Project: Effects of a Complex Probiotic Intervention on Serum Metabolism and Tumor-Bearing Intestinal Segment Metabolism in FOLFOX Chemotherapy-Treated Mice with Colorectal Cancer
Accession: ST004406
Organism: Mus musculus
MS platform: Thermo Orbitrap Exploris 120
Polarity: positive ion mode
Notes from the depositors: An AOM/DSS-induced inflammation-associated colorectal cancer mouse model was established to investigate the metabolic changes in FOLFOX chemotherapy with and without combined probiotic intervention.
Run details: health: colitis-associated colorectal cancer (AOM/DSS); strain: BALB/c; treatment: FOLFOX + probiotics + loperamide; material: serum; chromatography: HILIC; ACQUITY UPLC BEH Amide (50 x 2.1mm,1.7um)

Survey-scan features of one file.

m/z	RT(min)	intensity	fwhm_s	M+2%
822.402	1.41	9.7e4	7	-
204.086	1.42	1.8e5	20	-
452.373	1.42	1.8e5	11	-
448.342	1.43	2.2e6	12	-
1114.085	1.43	1.7e5	19	-
1193.593	1.43	9.8e4	5	-
226.082	1.44	3.3e6	5	-
775.574	1.44	9.1e5	12	-
1088.083	1.44	2.6e5	9	-
208.071	1.44	1.9e5	4	-
190.061	1.44	1.6e5	4	-
241.086	1.44	9.8e4	6	-
428.374	1.45	2.4e6	11	5
777.590	1.45	5.6e5	18	-
212.113	1.45	1.5e5	5	-
862.687	1.45	1.4e5	7	-
1113.088	1.45	1.3e5	17	-
554.556	1.45	1.2e5	5	-
240.071	1.45	1.1e5	5	-
279.232	1.45	9.8e4	9	-
92.628	1.45	8.6e4	6	-
833.652	1.46	2.1e6	17	-
427.361	1.46	1.8e6	11	-
827.602	1.46	3.3e5	14	-
87.044	1.46	2.4e5	3	-
861.683	1.46	1.6e5	12	-
231.087	1.46	1.2e5	19	-
981.579	1.46	9.8e4	5	-
89.514	1.47	8.4e5	13	-
89.625	1.47	4.2e5	13	-
811.613	1.47	3.4e5	7	-
85.028	1.47	1.6e5	25	-
80.948	1.47	1.5e5	25	-
126.055	1.47	1.1e5	17	-
953.579	1.47	9.5e4	11	-
831.637	1.48	9.6e5	13	-
90.186	1.48	8.5e5	4	-
776.578	1.48	4.6e5	11	-
839.699	1.48	4.3e5	13	-
820.405	1.48	1.8e5	5	-
608.386	1.48	9.2e4	11	-
90.410	1.50	1.8e6	4	-
830.622	1.50	2.7e5	11	-
446.326	1.50	2.2e5	10	-
290.129	1.50	2.1e5	5	-
273.102	1.50	1.6e5	4	-
979.413	1.50	1.4e5	5	-
412.341	1.50	1.1e5	8	-
424.305	1.50	1.1e5	10	-
594.375	1.50	1.0e5	5	-
843.577	1.50	8.7e4	9	-
98.071	1.50	8.6e4	6	-
724.012	1.50	8.2e4	7	-
89.738	1.51	1.2e6	6	-
198.062	1.51	2.0e5	4	-
104.107	1.51	1.9e5	23	-
801.588	1.51	1.8e5	9	-
89.290	1.51	1.8e5	12	-
859.669	1.51	1.2e5	11	-
842.717	1.51	9.2e4	7	-
90.521	1.52	1.2e6	5	-
116.045	1.52	5.9e5	7	-
181.033	1.52	1.8e5	4	-
218.989	1.52	1.5e5	3	-
363.216	1.52	1.1e5	15	-
870.587	1.52	9.5e4	7	-
307.107	1.52	9.0e4	6	-
159.051	1.53	1.8e6	6	-
829.620	1.53	5.2e5	11	-
791.605	1.53	4.0e5	12	-
176.078	1.53	2.9e5	4	-
414.358	1.53	2.7e5	11	-
203.015	1.53	2.4e5	7	-
840.701	1.53	2.1e5	15	-
1194.591	1.53	9.9e4	9	-
139.123	1.53	8.9e4	12	-
492.418	1.53	8.3e4	7	-
424.342	1.54	3.3e6	9	-
166.072	1.54	1.5e6	6	-
819.638	1.54	2.5e5	12	-
852.643	1.54	1.6e5	8	-
1109.592	1.54	1.2e5	12	-
910.072	1.54	1.2e5	5	-
452.394	1.54	8.3e4	13	-
835.666	1.55	2.2e6	12	23
89.738	1.55	1.3e6	5	-
116.107	1.55	7.2e5	3	-
89.849	1.55	6.8e5	11	-
813.604	1.55	3.3e5	9	-
277.216	1.55	1.8e5	19	-
845.593	1.55	1.5e5	10	-
438.379	1.55	8.4e4	8	-
827.701	1.56	7.0e5	13	-
825.685	1.56	5.0e5	11	-
821.652	1.56	3.0e5	12	-
872.577	1.56	1.3e5	12	-
907.410	1.56	1.1e5	12	-
342.030	1.56	8.3e4	4	-
194.070	1.56	7.6e4	4	-
90.297	1.57	1.0e6	5	-
793.621	1.57	7.4e5	10	-
823.665	1.57	1.4e5	10	-
279.093	1.57	1.2e5	14	-
759.223	1.57	8.4e4	8	-
779.605	1.58	8.3e5	12	-
271.092	1.58	6.6e5	5	-
851.638	1.58	3.0e5	11	-
849.625	1.58	1.8e5	9	-
473.554	1.58	1.1e5	5	-
1038.076	1.58	8.4e4	6	-
285.057	1.58	8.2e4	8	-
398.326	1.59	2.4e6	8	-
90.186	1.59	2.2e6	9	-
133.072	1.59	1.9e6	5	-
90.521	1.59	1.9e6	7	-
90.633	1.59	4.5e5	8	-
155.054	1.59	3.8e5	5	-
422.326	1.59	3.5e5	7	-
89.962	1.59	3.0e5	11	-
88.964	1.59	2.1e5	9	-
980.745	1.59	1.8e5	10	-
820.639	1.59	1.6e5	12	-
1071.080	1.59	1.6e5	4	-
205.086	1.59	1.2e5	11	-
166.086	1.59	1.1e5	19	-
911.406	1.59	1.0e5	5	-
139.050	1.59	1.0e5	7	-
781.621	1.61	2.0e6	9	-
394.295	1.61	4.8e5	8	-
88.853	1.61	4.4e5	9	-
90.066	1.61	3.3e5	5	-
464.386	1.61	2.7e5	7	-
1114.086	1.61	1.1e5	5	-
812.750	1.61	1.1e5	3	-
183.996	1.61	8.6e4	4	-
102.128	1.62	3.2e6	50	-
788.669	1.62	2.0e6	13	-
797.652	1.62	1.5e6	9	-
87.407	1.62	4.0e5	8	-
999.744	1.62	1.8e5	21	-
87.519	1.62	1.5e5	7	-
1089.415	1.62	1.5e5	7	-
443.057	1.62	1.4e5	5	-
590.454	1.62	1.4e5	5	-
88.021	1.62	1.0e5	17	-
87.295	1.63	8.5e5	11	-
386.326	1.63	2.0e5	8	-
928.074	1.63	1.2e5	5	-
124.039	1.63	1.1e5	5	-
850.625	1.63	8.6e4	3	-
396.311	1.64	8.3e5	7	-
87.183	1.64	1.1e5	7	-
279.232	1.64	1.0e5	7	-
78.175	1.65	1.5e6	3	-
130.065	1.65	4.5e5	4	-
1086.751	1.65	1.7e5	6	-
1115.081	1.65	1.2e5	4	-
78.287	1.66	9.9e5	3	-
180.088	1.66	1.2e5	3	-
88.112	1.67	1.6e5	3	-
144.065	1.68	2.4e5	11	-
208.097	1.70	2.8e6	2	-
77.950	1.70	1.3e6	7	-
240.071	1.70	5.9e5	3	-
126.022	1.70	4.9e5	2	-
128.070	1.70	4.6e5	17	-
130.050	1.70	3.1e5	13	-
103.131	1.70	2.5e5	22	-
151.061	1.70	2.5e5	16	-
298.201	1.70	2.4e5	4	-
81.066	1.71	2.9e6	3	-
118.032	1.71	1.6e6	5	-
112.050	1.71	1.5e6	4	-
79.452	1.71	1.5e6	17	-
773.652	1.71	1.4e6	9	-
735.994	1.71	1.2e6	3	-
733.993	1.71	1.1e6	3	-
737.990	1.71	7.9e5	2	-
789.676	1.71	7.7e5	3	-
830.682	1.71	4.7e5	3	-
360.977	1.71	4.0e5	3	-
87.071	1.71	3.5e5	9	-
358.979	1.71	3.2e5	2	-
84.292	1.71	3.0e5	5	-
99.092	1.71	2.7e5	11	-
536.407	1.72	3.2e6	5	-
743.605	1.72	3.2e6	4	-
78.063	1.72	3.1e6	2	-
76.618	1.72	2.7e6	2	-
753.589	1.72	2.3e6	3	-
782.567	1.72	2.1e6	10	-
81.401	1.72	1.8e6	4	-
771.637	1.72	1.8e6	9	-
769.560	1.72	1.6e6	3	-
751.575	1.72	1.4e6	3	-
81.177	1.72	1.2e6	3	-
115.086	1.72	1.1e6	5	-
298.114	1.72	1.1e6	6	-
699.541	1.72	9.0e5	7	-
777.494	1.72	8.8e5	5	-
827.661	1.72	6.8e5	2	-
166.072	1.72	6.6e5	5	-
84.181	1.72	6.4e5	3	-
851.638	1.72	5.9e5	3	-
812.623	1.72	5.7e5	4	-
836.672	1.72	5.3e5	2	-
600.403	1.72	5.1e5	3	-
358.295	1.72	4.7e5	3	-
566.419	1.72	4.5e5	4	-
436.354	1.72	4.1e5	4	-
100.039	1.72	3.7e5	35	-
81.513	1.72	3.6e5	3	-
113.071	1.72	3.5e5	3	-
80.842	1.72	3.1e5	2	-
739.513	1.73	2.4e6	6	-
714.562	1.73	1.3e6	5	-
80.618	1.73	1.1e6	7	-
126.066	1.73	9.9e5	5	-
806.571	1.73	9.2e5	8	-
82.393	1.73	8.2e5	5	-
281.149	1.73	8.2e5	4	-
704.065	1.73	7.6e5	6	-
548.408	1.73	6.7e5	5	-
554.409	1.73	6.1e5	4	-
598.384	1.73	5.8e5	4	-
808.584	1.73	5.6e5	4	-
185.077	1.73	5.1e5	11	-
785.593	1.73	4.3e5	4	-
392.279	1.73	3.1e5	5	-
723.543	1.74	3.2e6	6	-
722.545	1.74	2.7e6	5	-
1065.849	1.74	1.5e6	4	-
596.368	1.74	1.2e6	5	-
175.896	1.74	1.0e6	7	-
79.733	1.74	1.0e6	5	-
843.661	1.74	7.9e5	5	-
811.604	1.74	6.3e5	9	-
176.146	1.74	4.8e5	6	-
368.279	1.75	2.3e6	5	-
636.496	1.75	1.1e6	7	-
78.510	1.75	1.1e6	6	-
1073.833	1.75	1.1e6	4	-
783.570	1.75	9.2e5	5	-
688.545	1.75	7.8e5	5	-
176.018	1.75	7.5e5	5	-
174.102	1.75	6.8e5	5	-
781.550	1.75	5.7e5	5	-
80.729	1.75	4.8e5	5	-
98.975	1.75	4.3e5	9	-
274.274	1.75	4.2e5	9	-
834.596	1.75	3.8e5	5	-
744.534	1.76	1.0e6	6	-
371.264	1.76	8.5e5	6	-
155.174	1.76	7.3e5	3	-
713.557	1.76	6.6e5	5	-
721.541	1.76	5.9e5	5	-
734.567	1.76	5.7e5	8	-
75.172	1.76	5.1e5	3	-
610.184	1.76	4.8e5	68	-
175.891	1.76	4.8e5	7	-
570.455	1.76	3.0e5	5	-
302.214	1.76	2.8e5	3	-
182.048	1.77	9.7e5	3	-
526.329	1.77	8.8e5	5	-
642.931	1.77	6.9e5	3	-
703.358	1.77	5.9e5	5	-
391.777	1.77	4.0e5	5	-
154.079	1.77	3.9e5	3	-
506.361	1.78	2.3e6	5	-
76.730	1.78	2.1e6	6	-
1135.669	1.78	2.0e6	5	-
711.543	1.78	1.8e6	7	-
687.542	1.78	1.5e6	7	-
634.481	1.78	1.3e6	6	-
727.515	1.78	1.1e6	7	-
674.530	1.78	9.1e5	6	-
300.199	1.78	3.8e5	4	-
76.841	1.78	3.8e5	5	-
606.296	1.79	2.3e6	7	-
75.061	1.79	2.1e6	6	-
622.479	1.79	1.5e6	5	-
1081.717	1.79	7.9e5	3	-
75.172	1.79	7.4e5	3	-
590.382	1.80	1.2e6	5	-
827.663	1.80	1.0e6	7	-
118.634	1.80	9.2e5	4	-
540.393	1.80	9.0e5	4	-
118.410	1.80	9.0e5	3	-
1151.796	1.80	8.1e5	3	-
697.524	1.80	8.0e5	5	-
118.746	1.80	5.5e5	3	-
121.077	1.80	4.9e5	3	-
142.086	1.80	4.6e5	5	-
388.253	1.80	4.4e5	5	-
673.525	1.82	2.3e6	6	-
661.527	1.82	1.7e6	6	-
1129.810	1.82	1.4e6	3	-
247.107	1.82	1.1e6	3	-
1131.823	1.82	1.1e6	3	-
342.264	1.82	1.0e6	5	-
116.191	1.82	9.7e5	3	-
464.335	1.82	9.7e5	5	-
507.363	1.82	9.3e5	5	-
1002.695	1.82	5.9e5	3	-
128.082	1.82	5.4e5	15	-
131.094	1.82	5.1e5	4	-
130.159	1.82	4.5e5	5	-
118.522	1.82	4.5e5	3	-
831.693	1.83	2.7e6	6	-
1003.709	1.83	1.1e6	3	-
181.028	1.83	1.0e6	12	-
803.663	1.83	7.7e5	12	-
632.464	1.83	7.6e5	5	-
630.446	1.83	6.2e5	5	-
564.327	1.83	6.1e5	4	-
646.419	1.83	4.9e5	5	-
130.590	1.83	4.5e5	3	-
85.076	1.83	4.5e5	13	-
130.587	1.83	4.3e5	3	-
999.679	1.84	3.3e6	3	-
115.967	1.84	2.3e6	4	-
829.677	1.84	2.1e6	7	-
1127.797	1.84	1.6e6	3	-
122.081	1.84	4.6e5	6	-
144.982	1.84	4.5e5	6	-
1061.657	1.85	3.3e6	5	-
115.743	1.85	2.4e6	4	-
539.312	1.85	1.3e6	3	-
1103.793	1.85	1.1e6	3	-
1052.671	1.85	1.1e6	4	-
604.432	1.85	9.5e5	5	-
749.443	1.85	8.9e5	3	-
532.336	1.85	8.3e5	4	-
200.996	1.85	5.0e5	12	-
113.071	1.85	4.5e5	5	-
130.336	1.85	4.4e5	4	-
747.429	1.86	3.6e6	3	-
521.394	1.86	3.2e6	5	-
985.660	1.86	2.7e6	3	-
115.631	1.86	2.6e6	5	-
1038.659	1.86	2.6e6	4	-
140.002	1.86	2.3e6	9	-
1099.765	1.86	2.3e6	4	-
1027.665	1.86	2.2e6	3	-
184.077	1.86	1.4e6	6	-
745.587	1.86	1.3e6	5	-
528.309	1.86	1.2e6	6	-
600.400	1.86	1.0e6	4	-
983.644	1.86	9.5e5	3	-
531.326	1.86	9.4e5	3	-
158.012	1.86	9.1e5	7	-
578.392	1.86	9.1e5	3	-
602.415	1.86	7.6e5	4	-
594.311	1.86	6.8e5	3	-
228.098	1.86	6.8e5	3	-
647.510	1.86	6.5e5	5	-
566.416	1.87	3.4e6	5	-
1021.627	1.87	3.4e6	4	32
521.291	1.87	3.1e6	5	-
112.964	1.87	3.1e6	4	-
502.331	1.87	2.6e6	10	-
596.371	1.87	2.2e6	4	-
723.430	1.87	1.8e6	4	-
618.307	1.87	1.6e6	4	-
1039.160	1.87	1.2e6	3	-
199.001	1.87	1.2e6	13	-
86.096	1.87	8.2e5	6	-
127.031	1.87	7.2e5	3	-
500.351	1.87	7.1e5	3	-
70.065	1.87	6.5e5	14	-
226.159	1.87	5.1e5	11	-
1013.654	1.88	3.5e6	3	-
592.471	1.88	3.2e6	5	-
478.328	1.88	2.8e6	5	-
594.485	1.88	2.3e6	5	-
110.186	1.88	2.2e6	3	-
1062.659	1.88	1.9e6	10	-
1045.628	1.88	1.6e6	4	-
1051.667	1.88	1.6e6	5	-
997.625	1.88	1.6e6	3	-
989.655	1.88	1.5e6	3	-
110.298	1.88	1.1e6	3	-
576.400	1.88	1.1e6	3	-
608.311	1.88	9.8e5	3	-
118.186	1.89	2.6e6	3	-
592.336	1.89	1.7e6	3	-
118.298	1.89	1.6e6	2	-
120.853	1.89	1.5e6	4	-
1120.739	1.89	1.4e6	3	-
120.964	1.89	9.3e5	3	-
165.051	1.89	7.5e5	10	-
1105.721	1.90	3.4e6	3	-
717.552	1.90	2.7e6	5	-
560.370	1.90	2.2e6	3	-
1025.654	1.90	2.1e6	4	-
1117.717	1.90	2.1e6	3	-
576.343	1.90	1.3e6	3	-
751.462	1.90	1.2e6	5	-
142.086	1.90	5.4e5	3	-
566.455	1.91	3.5e6	5	-
